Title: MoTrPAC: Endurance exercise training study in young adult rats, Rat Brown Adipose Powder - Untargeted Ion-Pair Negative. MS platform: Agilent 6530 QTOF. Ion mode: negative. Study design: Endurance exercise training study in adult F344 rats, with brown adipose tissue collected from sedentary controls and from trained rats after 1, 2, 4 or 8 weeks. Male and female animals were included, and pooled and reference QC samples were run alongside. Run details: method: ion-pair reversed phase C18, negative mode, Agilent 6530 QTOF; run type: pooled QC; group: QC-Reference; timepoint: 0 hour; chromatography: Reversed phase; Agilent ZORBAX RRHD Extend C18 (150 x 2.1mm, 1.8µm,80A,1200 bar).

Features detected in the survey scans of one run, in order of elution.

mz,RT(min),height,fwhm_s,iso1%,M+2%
529.032,12.90,4.0e3,12,-,-
509.030,12.90,3.8e3,34,-,-
417.013,12.90,3.1e3,62,-,-
475.024,12.90,3.1e3,26,-,-
431.024,12.90,2.2e3,5,-,-
755.035,12.90,1.9e3,7,-,-
343.006,12.90,1.8e3,28,-,-
557.030,12.92,3.5e3,22,-,-
359.000,12.92,2.7e3,18,-,-
387.016,12.92,2.5e3,20,-,-
669.041,12.92,2.4e3,18,-,-
532.024,12.92,2.4e3,34,-,-
400.245,12.92,2.2e3,5,-,-
427.015,12.92,2.1e3,9,-,-
528.031,12.92,2.0e3,23,-,-
339.003,12.92,1.9e3,19,-,-
357.004,12.92,1.9e3,37,-,-
459.020,12.94,3.2e3,20,-,-
457.018,12.94,2.6e3,19,-,-
564.034,12.94,2.3e3,7,-,-
477.017,12.95,3.9e3,51,-,-
617.033,12.95,2.9e3,11,-,-
735.040,12.95,2.5e3,18,-,-
552.025,12.95,2.0e3,11,-,-
397.008,12.95,2.0e3,9,-,-
729.037,12.95,2.0e3,9,-,-
622.028,12.95,1.9e3,16,-,-
533.028,12.97,4.9e3,27,-,-
467.017,12.97,3.8e3,55,-,-
525.031,12.97,3.3e3,15,-,-
429.013,12.97,2.5e3,15,-,-
383.012,12.97,2.2e3,30,-,-
501.026,12.99,4.6e3,26,-,-
507.028,12.99,3.2e3,35,-,-
723.034,12.99,2.8e3,16,-,-
701.036,12.99,2.6e3,10,-,-
454.049,12.99,2.4e3,6,-,-
596.031,12.99,1.9e3,24,-,-
319.003,12.99,1.8e3,16,-,-
455.015,13.00,5.1e3,44,-,-
545.028,13.00,4.8e3,48,-,-
437.018,13.00,3.6e3,53,-,-
433.010,13.00,3.5e3,37,-,-
623.039,13.00,3.3e3,26,-,-
593.038,13.00,3.2e3,8,-,-
445.015,13.00,3.0e3,16,-,-
562.029,13.00,2.2e3,22,-,-
486.012,13.00,2.1e3,17,-,-
592.041,13.00,1.8e3,16,-,-
558.328,13.02,6.5e3,5,41,-
428.276,13.02,4.9e3,6,-,-
449.018,13.02,3.3e3,53,-,-
699.035,13.02,3.2e3,22,-,-
725.036,13.02,2.7e3,17,-,-
938.140,13.02,2.5e3,6,-,-
555.354,13.02,2.2e3,4,-,-
1023.116,13.02,2.2e3,6,-,-
280.986,13.02,1.9e3,7,-,-
126.988,13.02,1.9e3,39,-,-
512.026,13.02,1.9e3,30,-,-
845.039,13.02,1.8e3,20,-,-
658.041,13.02,1.8e3,9,-,-
563.026,13.04,5.1e3,43,-,-
527.024,13.04,4.5e3,25,-,-
525.020,13.04,4.2e3,37,-,-
557.023,13.04,4.2e3,27,-,-
571.033,13.04,3.9e3,27,-,-
465.016,13.04,3.8e3,28,-,-
745.040,13.04,2.8e3,11,-,-
409.004,13.04,2.7e3,39,-,-
461.022,13.04,2.7e3,21,-,-
389.006,13.04,2.4e3,38,-,-
357.001,13.04,2.4e3,16,-,-
415.016,13.04,2.3e3,14,-,-
568.019,13.04,2.2e3,29,-,-
376.999,13.04,2.1e3,27,-,-
505.015,13.05,5.8e3,52,-,-
529.021,13.05,4.8e3,44,-,-
469.019,13.05,4.5e3,31,-,-
427.011,13.05,3.4e3,18,-,-
514.026,13.05,2.7e3,37,-,-
363.006,13.05,2.5e3,38,-,-
415.011,13.05,2.5e3,11,-,-
560.037,13.05,2.1e3,15,-,-
799.047,13.05,2.0e3,12,-,-
286.993,13.05,1.9e3,11,-,-
519.024,13.07,5.9e3,43,32,-
547.031,13.07,4.6e3,26,-,-
573.032,13.07,4.5e3,39,48,-
485.015,13.07,4.4e3,25,-,-
497.020,13.07,4.2e3,36,-,-
401.005,13.07,3.7e3,41,95,-
495.024,13.07,3.4e3,53,-,-
749.042,13.07,3.0e3,17,-,-
368.999,13.07,2.7e3,62,-,-
769.044,13.07,2.6e3,14,-,-
807.037,13.07,2.6e3,10,-,-
580.035,13.07,2.0e3,12,-,-
515.025,13.09,4.4e3,37,-,-
463.010,13.09,3.0e3,42,-,-
435.011,13.09,3.0e3,38,-,-
632.031,13.09,2.7e3,13,-,-
447.012,13.09,2.6e3,14,-,-
343.259,13.09,2.4e3,12,-,-
592.030,13.09,2.4e3,6,-,-
556.024,13.09,2.3e3,21,-,-
857.040,13.09,2.3e3,6,-,-
306.999,13.09,2.0e3,10,-,-
371.001,13.09,2.0e3,12,-,-
473.009,13.10,5.8e3,45,-,-
541.026,13.10,3.8e3,14,-,-
471.012,13.10,3.5e3,20,-,-
489.017,13.10,3.4e3,18,-,-
421.008,13.10,3.2e3,54,-,-
332.182,13.10,2.9e3,5,-,-
425.012,13.10,2.3e3,27,-,-
582.022,13.10,2.2e3,16,-,-
392.996,13.10,2.2e3,41,-,-
664.043,13.10,2.2e3,11,-,-
572.028,13.10,2.1e3,20,-,-
829.037,13.10,2.0e3,17,-,-
542.333,13.10,1.9e3,4,-,-
385.271,13.12,4.6e3,7,-,-
535.019,13.12,4.5e3,67,39,-
499.018,13.12,4.3e3,54,47,-
451.004,13.12,3.5e3,34,-,-
453.014,13.12,2.9e3,39,-,-
564.026,13.12,2.7e3,45,-,-
225.111,13.12,2.1e3,4,-,-
385.011,13.12,2.1e3,15,-,-
558.035,13.12,2.0e3,22,-,-
534.028,13.12,2.0e3,40,-,-
875.044,13.12,1.8e3,12,-,-
325.007,13.12,1.8e3,6,-,-
441.008,13.14,4.2e3,56,-,-
509.020,13.14,4.0e3,29,-,-
483.019,13.14,4.0e3,18,-,-
513.020,13.14,3.7e3,16,-,-
681.037,13.14,2.9e3,11,-,-
381.002,13.14,2.7e3,30,-,-
538.022,13.14,2.4e3,44,-,-
626.043,13.14,2.3e3,8,-,-
654.047,13.14,2.1e3,16,-,-
352.245,13.14,2.1e3,79,-,-
351.004,13.14,2.0e3,39,-,-
561.026,13.15,5.0e3,40,51,-
621.035,13.15,4.2e3,31,-,-
543.031,13.15,3.9e3,39,-,-
443.013,13.15,2.6e3,27,-,-
528.023,13.15,2.3e3,19,-,-
640.035,13.15,2.2e3,19,-,-
516.017,13.15,2.1e3,10,-,-
678.045,13.15,2.0e3,7,-,-
425.006,13.15,2.0e3,7,-,-
885.056,13.15,1.8e3,6,-,-
539.027,13.17,4.1e3,27,39,-
869.047,13.17,3.6e3,12,-,-
475.015,13.17,3.0e3,24,-,-
419.004,13.17,2.9e3,15,-,-
356.999,13.17,2.4e3,25,-,-
919.037,13.17,2.3e3,7,-,-
375.003,13.17,2.3e3,17,-,-
696.032,13.17,2.2e3,13,-,-
318.998,13.17,2.1e3,10,-,-
403.006,13.17,2.0e3,16,-,-
411.010,13.17,2.0e3,14,-,-
378.154,13.19,4.3e3,6,-,-
557.031,13.19,4.3e3,12,-,-
635.036,13.19,3.9e3,26,-,-
491.008,13.19,3.8e3,42,-,-
576.031,13.19,2.8e3,20,-,-
604.035,13.19,2.4e3,43,-,-
375.179,13.19,2.3e3,6,-,-
566.028,13.19,2.2e3,35,-,-
520.015,13.19,2.0e3,11,-,-
512.018,13.19,1.8e3,14,-,-
487.020,13.20,6.1e3,58,-,-
515.015,13.20,5.2e3,35,-,-
559.027,13.20,4.5e3,53,-,-
667.038,13.20,3.9e3,27,-,-
521.016,13.20,3.6e3,25,-,-
439.008,13.20,3.0e3,29,-,-
640.045,13.20,2.5e3,8,-,-
405.009,13.20,2.2e3,9,-,-
871.055,13.20,2.0e3,17,-,-
768.058,13.20,1.8e3,5,-,-
577.028,13.22,5.0e3,57,-,-
493.021,13.22,4.1e3,59,-,-
507.021,13.22,3.5e3,29,-,-
479.018,13.22,3.3e3,27,-,-
849.043,13.22,2.5e3,20,-,-
622.036,13.22,2.5e3,14,-,-
427.005,13.22,2.4e3,12,-,-
407.001,13.22,2.1e3,27,-,-
873.041,13.22,2.1e3,16,-,-
558.025,13.22,1.9e3,29,-,-
583.029,13.24,6.1e3,51,42,-
581.024,13.24,5.5e3,54,-,-
431.005,13.24,2.7e3,38,-,-
574.027,13.24,2.4e3,31,-,-
859.042,13.24,2.3e3,18,-,-
893.051,13.24,2.1e3,22,-,-
579.030,13.25,5.3e3,38,-,-
565.024,13.25,5.0e3,29,-,-
503.018,13.25,4.3e3,35,30,-
511.016,13.25,4.0e3,28,-,-
552.025,13.25,2.4e3,16,-,-
590.034,13.25,2.4e3,27,-,-
399.006,13.25,2.3e3,18,-,-
714.047,13.25,2.1e3,7,-,-
812.029,13.25,2.1e3,11,-,-
546.029,13.25,2.0e3,65,-,-
915.055,13.25,1.8e3,27,-,-
907.048,13.25,1.8e3,18,-,-
537.020,13.27,6.2e3,48,-,-
551.029,13.27,5.8e3,35,-,-
609.030,13.27,5.2e3,64,-,-
517.018,13.27,5.0e3,62,50,-
634.039,13.27,3.1e3,13,-,-
562.027,13.27,2.9e3,25,-,-
592.037,13.27,2.5e3,13,-,-
674.043,13.27,2.5e3,24,-,-
556.018,13.27,2.4e3,36,-,-
424.999,13.27,2.1e3,27,-,-
917.055,13.27,2.1e3,34,-,-
530.023,13.27,2.1e3,22,-,-
895.055,13.27,1.9e3,26,-,-
611.031,13.29,5.7e3,50,-,-
531.019,13.29,5.1e3,48,-,-
719.040,13.29,5.0e3,39,-,-
653.034,13.29,4.9e3,56,-,-
795.034,13.29,3.6e3,21,-,-
831.050,13.29,3.3e3,37,-,-
847.049,13.29,2.6e3,20,-,-
516.019,13.29,2.1e3,18,-,-
560.031,13.29,2.1e3,13,-,-
589.027,13.30,5.1e3,60,-,-
543.019,13.30,4.2e3,41,52,-
839.044,13.30,3.1e3,24,-,-
594.034,13.30,3.0e3,30,-,-
570.028,13.30,2.3e3,14,-,-
875.041,13.30,2.3e3,7,-,-
554.024,13.30,2.3e3,11,-,-
506.017,13.30,2.1e3,16,-,-
305.022,13.30,2.0e3,14,-,-
625.029,13.32,5.3e3,45,-,-
595.027,13.32,5.2e3,64,-,-
867.051,13.32,2.8e3,29,-,-
451.011,13.32,2.8e3,12,-,-
861.048,13.32,2.6e3,25,-,-
893.061,13.32,2.0e3,21,-,-
919.047,13.32,2.0e3,47,-,-
635.028,13.34,4.9e3,25,49,-
681.028,13.34,4.6e3,24,-,-
483.013,13.34,3.5e3,14,-,-
503.012,13.34,3.2e3,23,-,-
845.055,13.34,3.1e3,49,47,-
497.239,13.34,2.9e3,4,-,-
447.005,13.34,2.8e3,11,-,-
712.038,13.34,2.4e3,8,-,-
550.020,13.34,2.3e3,22,-,-
909.048,13.34,1.8e3,26,-,-
495.011,13.35,4.4e3,30,34,-
471.007,13.35,3.4e3,31,-,-
612.029,13.35,3.0e3,53,-,-
358.198,13.35,2.2e3,22,-,-
536.010,13.35,2.1e3,48,-,-
435.010,13.35,2.0e3,6,-,-
551.017,13.37,4.7e3,23,-,-
459.004,13.37,3.2e3,26,-,-
865.056,13.37,2.9e3,39,-,-
578.035,13.37,2.9e3,21,-,-
443.003,13.37,2.1e3,13,-,-
776.042,13.37,2.1e3,12,-,-
391.000,13.37,1.9e3,15,-,-
657.034,13.39,5.5e3,55,-,-
547.022,13.39,4.5e3,13,55,-
545.017,13.39,4.5e3,30,-,-
596.031,13.39,3.5e3,41,-,-
485.008,13.39,3.2e3,19,-,-
588.029,13.39,2.9e3,52,-,-
654.040,13.39,2.8e3,30,-,-
606.028,13.39,2.7e3,18,-,-
426.998,13.39,2.3e3,4,-,-
554.015,13.39,2.1e3,32,-,-
555.017,13.40,6.3e3,54,-,-
627.028,13.40,5.9e3,38,-,-
593.028,13.40,5.2e3,57,-,-
823.048,13.40,4.3e3,46,-,-
401.164,13.40,4.2e3,4,-,-
527.013,13.40,4.0e3,20,-,-
571.027,13.40,3.9e3,16,-,-
457.008,13.40,3.8e3,30,-,-
634.030,13.40,3.6e3,15,-,-
509.010,13.40,3.6e3,33,-,-
660.039,13.40,3.4e3,56,-,-
612.037,13.40,2.9e3,24,-,-
608.036,13.40,2.8e3,39,-,-
576.029,13.40,2.8e3,25,-,-
568.021,13.40,2.6e3,10,-,-
899.059,13.40,2.5e3,37,-,-
532.024,13.40,2.4e3,16,-,-
520.020,13.40,1.8e3,9,-,-
569.023,13.42,6.8e3,53,-,-
629.033,13.42,5.8e3,41,53,-
489.010,13.42,3.5e3,24,-,-
501.011,13.42,3.2e3,19,-,-
642.039,13.42,3.1e3,60,-,-
618.026,13.42,2.8e3,15,-,-
698.052,13.42,2.7e3,7,-,-
619.025,13.44,7.3e3,47,49,-
643.036,13.44,5.2e3,33,-,-
578.027,13.44,3.4e3,22,-,-
672.044,13.44,3.1e3,53,-,-
449.150,13.44,2.8e3,5,-,-
736.045,13.44,2.8e3,20,-,-
437.002,13.44,2.7e3,25,-,-
871.055,13.44,2.6e3,34,-,-
399.001,13.44,2.2e3,9,-,-
911.040,13.44,1.8e3,13,-,-
913.060,13.44,1.8e3,38,-,-
651.030,13.45,6.6e3,45,54,-
587.020,13.45,6.6e3,46,-,-
613.027,13.45,5.9e3,51,-,-
693.035,13.45,5.7e3,50,-,-
647.032,13.45,5.7e3,54,58,-
599.023,13.45,5.6e3,61,54,-
691.036,13.45,5.6e3,53,-,-
458.239,13.45,5.1e3,5,-,-
591.025,13.45,4.9e3,39,50,-
789.044,13.45,4.6e3,30,-,-
585.027,13.45,4.5e3,49,53,-
829.050,13.45,3.7e3,40,-,-
656.045,13.45,3.7e3,60,-,-
855.050,13.45,3.5e3,30,-,-
839.054,13.45,3.4e3,27,59,101
744.045,13.45,3.2e3,47,-,-
861.061,13.45,3.0e3,28,-,-
863.054,13.45,2.5e3,52,-,-
585.329,13.45,2.5e3,5,-,-
901.060,13.45,2.5e3,36,-,-
891.063,13.45,2.3e3,25,-,-
443.008,13.45,2.1e3,13,-,-
889.057,13.45,1.9e3,45,-,-
404.995,13.45,1.8e3,6,-,-
633.031,13.47,7.7e3,43,-,-
663.028,13.47,5.9e3,50,-,-
733.037,13.47,5.6e3,47,-,-
623.030,13.47,5.5e3,43,-,-
585.015,13.47,5.2e3,35,-,-
549.021,13.47,5.2e3,34,-,-
673.036,13.47,5.2e3,47,-,-
579.022,13.47,5.1e3,28,-,-
639.033,13.47,5.0e3,49,-,-
599.262,13.47,5.0e3,6,-,-
523.013,13.47,4.8e3,34,-,-
555.353,13.47,4.7e3,5,-,-
541.013,13.47,4.4e3,43,35,-
547.016,13.47,4.3e3,20,-,-
799.047,13.47,4.1e3,41,-,-
821.045,13.47,3.9e3,50,59,-
684.240,13.47,3.9e3,5,-,-
815.048,13.47,3.8e3,53,50,108
869.060,13.47,3.4e3,45,-,-
682.041,13.47,3.4e3,6,-,-
528.067,13.47,3.4e3,4,-,-
469.008,13.47,3.1e3,15,-,-
859.053,13.47,2.9e3,29,-,-
638.034,13.47,2.9e3,24,-,-
796.050,13.47,2.8e3,30,-,-
879.058,13.47,2.7e3,48,-,-
769.216,13.47,2.7e3,5,-,-
854.194,13.47,2.7e3,4,-,-
566.028,13.47,2.6e3,12,-,-
939.167,13.47,1.9e3,4,-,-
615.027,13.49,6.2e3,18,59,-
721.039,13.49,5.0e3,38,-,-
737.043,13.49,4.8e3,31,-,-
671.036,13.49,4.8e3,59,-,-
749.044,13.49,4.6e3,45,-,-
553.024,13.49,4.6e3,29,-,-
571.019,13.49,4.2e3,17,53,-
563.017,13.49,4.2e3,27,-,-
280.159,13.49,3.7e3,109,-,-
801.045,13.49,3.7e3,54,82,-
827.045,13.49,3.6e3,50,-,-
648.030,13.49,3.6e3,30,-,-
849.058,13.49,3.5e3,36,-,-
843.053,13.49,3.4e3,45,-,-
430.997,13.49,2.9e3,16,-,-
853.055,13.49,2.8e3,23,-,-
887.057,13.49,2.7e3,24,-,-
479.011,13.49,2.6e3,27,-,-
590.030,13.49,2.3e3,22,-,-
532.016,13.49,2.2e3,20,-,-
534.015,13.49,2.1e3,15,-,-
362.230,13.49,1.9e3,6,-,-
697.037,13.50,6.6e3,39,-,-
743.039,13.50,6.2e3,44,-,-
709.036,13.50,6.2e3,49,-,-
